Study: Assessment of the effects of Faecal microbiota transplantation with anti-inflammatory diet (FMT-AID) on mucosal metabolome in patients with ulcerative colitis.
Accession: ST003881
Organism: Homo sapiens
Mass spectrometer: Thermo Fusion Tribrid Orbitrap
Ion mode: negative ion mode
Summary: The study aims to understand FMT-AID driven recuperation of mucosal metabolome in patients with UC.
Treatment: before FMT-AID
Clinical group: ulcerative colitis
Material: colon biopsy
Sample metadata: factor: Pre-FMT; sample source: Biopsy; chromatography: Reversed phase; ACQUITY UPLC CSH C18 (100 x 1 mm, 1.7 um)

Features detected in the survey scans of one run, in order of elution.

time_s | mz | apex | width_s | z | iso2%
214 | 200.933 | 4.7e3 | 16 | - | -
216 | 257.914 | 3.4e4 | 105 | - | -
216 | 227.067 | 2.9e4 | 14 | - | -
216 | 307.891 | 2.8e4 | 76 | - | -
216 | 263.044 | 2.5e4 | 12 | - | -
216 | 372.902 | 2.1e4 | 74 | - | -
216 | 304.034 | 1.9e4 | 21 | - | -
216 | 418.980 | 1.6e4 | 35 | - | -
216 | 163.941 | 1.4e4 | 140 | - | -
216 | 237.930 | 1.3e4 | 153 | - | -
216 | 177.021 | 8.2e3 | 30 | - | -
216 | 265.041 | 7.3e3 | 9 | - | -
216 | 357.873 | 6.7e3 | 28 | - | -
216 | 432.014 | 6.7e3 | 16 | - | -
216 | 247.924 | 6.3e3 | 53 | - | -
218 | 273.073 | 9.8e4 | 12 | 1 | -
218 | 342.044 | 9.7e4 | 46 | - | -
218 | 146.923 | 3.0e4 | 12 | - | -
218 | 290.063 | 1.7e4 | 12 | - | -
218 | 102.020 | 1.5e4 | 391 | - | -
218 | 359.871 | 1.2e4 | 82 | - | -
218 | 425.997 | 1.1e4 | 30 | - | -
218 | 440.962 | 8.9e3 | 27 | - | -
218 | 161.026 | 7.1e3 | 14 | - | -
218 | 337.889 | 6.5e3 | 32 | - | -
218 | 265.851 | 6.1e3 | 16 | - | -
218 | 326.136 | 6.0e3 | 9 | - | -
219 | 421.884 | 1.1e4 | 74 | - | -
219 | 237.908 | 8.8e3 | 96 | - | -
219 | 329.839 | 8.5e3 | 21 | - | -
219 | 439.889 | 6.3e3 | 20 | - | -
219 | 145.942 | 5.7e3 | 27 | - | -
221 | 323.029 | 3.7e4 | 55 | - | -
221 | 378.919 | 3.5e4 | 76 | - | -
221 | 316.948 | 2.9e4 | 85 | - | -
221 | 376.136 | 2.3e4 | 9 | - | -
221 | 186.929 | 2.2e4 | 110 | - | -
221 | 440.889 | 1.7e4 | 73 | - | -
221 | 236.927 | 1.6e4 | 101 | - | -
221 | 446.906 | 1.5e4 | 35 | - | -
221 | 369.861 | 1.2e4 | 96 | - | -
221 | 237.088 | 1.1e4 | 14 | - | -
221 | 508.877 | 8.1e3 | 30 | - | -
221 | 514.894 | 7.0e3 | 21 | - | -
221 | 174.960 | 6.9e3 | 64 | - | -
221 | 427.859 | 6.5e3 | 57 | - | -
221 | 91.235 | 6.4e3 | 18 | - | -
221 | 588.075 | 5.9e3 | 14 | - | -
221 | 224.999 | 5.2e3 | 11 | - | -
221 | 218.963 | 5.2e3 | 11 | - | -
223 | 91.013 | 4.1e4 | 11 | - | -
223 | 127.015 | 3.5e4 | 410 | - | -
223 | 316.888 | 9.8e3 | 27 | - | -
223 | 262.912 | 9.5e3 | 69 | - | -
223 | 384.936 | 9.3e3 | 78 | - | -
223 | 283.913 | 8.8e3 | 82 | - | -
223 | 132.868 | 7.9e3 | 32 | - | -
223 | 148.939 | 7.1e3 | 41 | - | -
223 | 202.072 | 6.8e3 | 23 | - | -
223 | 132.075 | 6.5e3 | 18 | - | -
223 | 155.874 | 6.4e3 | 32 | - | -
223 | 174.931 | 5.5e3 | 18 | - | -
223 | 172.958 | 5.4e3 | 20 | - | -
225 | 429.127 | 7.7e4 | 11 | 1 | -
225 | 497.114 | 9.5e3 | 7 | - | -
225 | 169.051 | 8.4e3 | 74 | - | -
225 | 277.877 | 7.9e3 | 91 | - | -
225 | 336.891 | 7.6e3 | 69 | - | -
225 | 215.869 | 7.4e3 | 20 | - | -
225 | 103.920 | 7.4e3 | 106 | - | -
225 | 385.868 | 7.3e3 | 28 | - | -
225 | 248.078 | 6.6e3 | 25 | - | -
225 | 390.874 | 5.6e3 | 12 | - | -
226 | 90.994 | 4.5e4 | 27 | - | -
226 | 236.930 | 2.8e4 | 281 | - | -
226 | 266.090 | 2.4e4 | 9 | - | -
226 | 237.092 | 1.2e4 | 14 | - | -
226 | 558.326 | 1.1e4 | 7 | - | -
226 | 403.879 | 1.1e4 | 71 | - | -
226 | 180.900 | 6.8e3 | 34 | - | -
226 | 90.773 | 6.4e3 | 12 | - | -
228 | 145.050 | 6.3e4 | 48 | - | -
228 | 302.066 | 5.7e4 | 9 | - | -
228 | 329.085 | 3.5e4 | 9 | - | -
228 | 91.014 | 2.6e4 | 11 | - | -
228 | 160.061 | 2.2e4 | 11 | - | -
228 | 304.063 | 1.6e4 | 9 | - | -
228 | 196.985 | 1.4e4 | 9 | - | -
228 | 260.024 | 1.4e4 | 23 | - | -
228 | 384.033 | 1.2e4 | 43 | - | -
228 | 166.059 | 7.6e3 | 114 | - | -
228 | 91.099 | 6.2e3 | 12 | - | -
230 | 384.099 | 2.1e4 | 7 | - | -
230 | 186.077 | 1.8e4 | 286 | - | -
230 | 379.057 | 1.7e4 | 35 | - | -
230 | 317.100 | 1.4e4 | 14 | - | -
230 | 139.040 | 7.8e3 | 94 | - | -
230 | 194.990 | 7.2e3 | 30 | - | -
230 | 231.871 | 6.3e3 | 64 | - | -
230 | 90.908 | 6.0e3 | 52 | - | -
